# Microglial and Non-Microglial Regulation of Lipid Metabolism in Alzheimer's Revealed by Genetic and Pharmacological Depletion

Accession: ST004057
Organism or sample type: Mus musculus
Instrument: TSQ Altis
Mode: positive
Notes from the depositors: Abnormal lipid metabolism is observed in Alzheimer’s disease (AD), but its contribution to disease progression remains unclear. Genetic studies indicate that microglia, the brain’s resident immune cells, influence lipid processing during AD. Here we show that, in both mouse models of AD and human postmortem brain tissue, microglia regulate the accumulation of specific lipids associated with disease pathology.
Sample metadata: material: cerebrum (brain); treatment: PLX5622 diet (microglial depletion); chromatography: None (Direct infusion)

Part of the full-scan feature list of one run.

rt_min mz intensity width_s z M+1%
6.55 712.1 1.7e5 11 - -
6.55 625.3 1.6e5 26 - -
6.55 657.9 1.3e5 12 - -
6.55 870.3 1.2e5 16 - -
6.55 985.7 1.2e5 17 - -
6.55 958.1 1.1e5 5 1 83
6.55 901.9 1.1e5 10 - -
6.55 959.4 9.8e4 28 - -
6.55 998.3 7.2e4 14 - -
6.56 652.4 1.4e5 39 - -
6.56 858.9 1.4e5 9 - -
6.56 900.0 1.1e5 14 - -
6.56 646.0 1.1e5 16 - -
6.56 632.0 1.1e5 10 - -
6.56 881.5 1.1e5 27 - -
6.56 686.0 1.1e5 26 - -
6.56 992.0 9.2e4 18 - -
6.56 938.4 9.2e4 12 - -
6.56 987.0 8.8e4 5 - -
6.56 919.0 8.6e4 19 - -
6.56 884.0 7.1e4 6 - -
6.56 616.1 6.5e4 12 - -
6.57 687.8 1.4e5 17 - -
6.57 636.2 1.3e5 19 - -
6.57 875.9 1.2e5 4 - -
6.57 666.1 9.3e4 4 - -
6.57 977.3 9.0e4 152 - -
6.57 947.5 8.3e4 26 - -
6.59 664.5 1.3e5 8 - -
6.59 605.4 1.3e5 18 - -
6.59 895.5 1.3e5 19 - -
6.59 914.2 1.3e5 15 - -
6.59 611.1 1.2e5 30 - -
6.59 890.7 1.2e5 14 - -
6.59 726.2 1.2e5 7 - -
6.59 677.9 1.2e5 13 - -
6.59 971.1 1.1e5 6 - -
6.59 970.1 1.0e5 4 - -
6.59 892.8 9.7e4 8 - -
6.59 861.9 9.6e4 5 - -
6.59 642.6 8.9e4 6 - -
6.59 937.0 7.8e4 11 - -
6.59 940.1 6.8e4 4 - -
6.60 645.2 2.0e5 10 - -
6.60 659.4 1.9e5 25 - -
6.60 660.5 1.6e5 11 - -
6.60 730.2 1.5e5 6 - -
6.60 972.2 1.1e5 12 - -
6.60 924.1 1.0e5 15 - -
6.60 969.3 9.8e4 4 - -
6.60 866.0 9.5e4 10 - -
6.60 927.0 7.9e4 20 - -
6.61 661.5 1.8e5 18 - -
6.61 605.0 1.6e5 24 - -
6.61 649.3 1.3e5 11 - -
6.61 904.5 1.2e5 16 - -
6.61 960.8 1.2e5 5 - -
6.61 667.9 1.1e5 12 - -
6.61 974.8 9.9e4 36 - -
6.61 667.0 8.8e4 15 - -
6.63 731.1 2.5e5 6 - -
6.63 732.6 2.0e5 21 - -
6.63 613.1 1.4e5 150 - -
6.63 671.4 1.2e5 12 - -
6.63 978.8 1.2e5 26 - -
6.63 826.9 1.2e5 15 - -
6.63 618.4 1.2e5 19 - -
6.63 648.5 1.1e5 8 - -
6.63 715.9 1.1e5 10 - -
6.63 638.9 1.0e5 5 - -
6.63 927.5 9.4e4 18 - -
6.63 713.0 9.3e4 6 - -
6.63 948.7 9.2e4 34 - -
6.63 951.9 8.6e4 147 - -
6.63 919.6 8.6e4 20 - -
6.64 777.2 2.4e5 5 - -
6.64 845.6 1.5e5 151 - -
6.64 717.0 1.3e5 25 - -
6.64 844.1 1.2e5 5 - -
6.64 966.6 9.2e4 16 - -
6.64 989.5 8.1e4 10 - -
6.65 882.6 2.4e5 9 - -
6.65 705.2 1.5e5 18 - -
6.65 667.4 1.5e5 22 - -
6.65 603.4 1.4e5 32 - -
6.65 946.1 1.3e5 17 - -
6.65 922.5 1.1e5 17 - -
6.65 994.4 9.5e4 28 - -
6.65 625.9 9.5e4 6 - -
6.65 966.2 7.4e4 7 - -
6.67 637.4 2.0e5 24 - -
6.67 964.3 1.1e5 22 - -
6.67 708.1 1.1e5 7 - -
6.67 908.0 9.4e4 5 - -
6.67 992.6 8.9e4 24 - -
6.67 670.9 8.6e4 4 - -
6.67 975.8 7.8e4 11 - -
6.68 876.3 1.4e5 8 - -
6.68 627.6 1.3e5 14 - -
6.68 915.2 1.2e5 16 - -
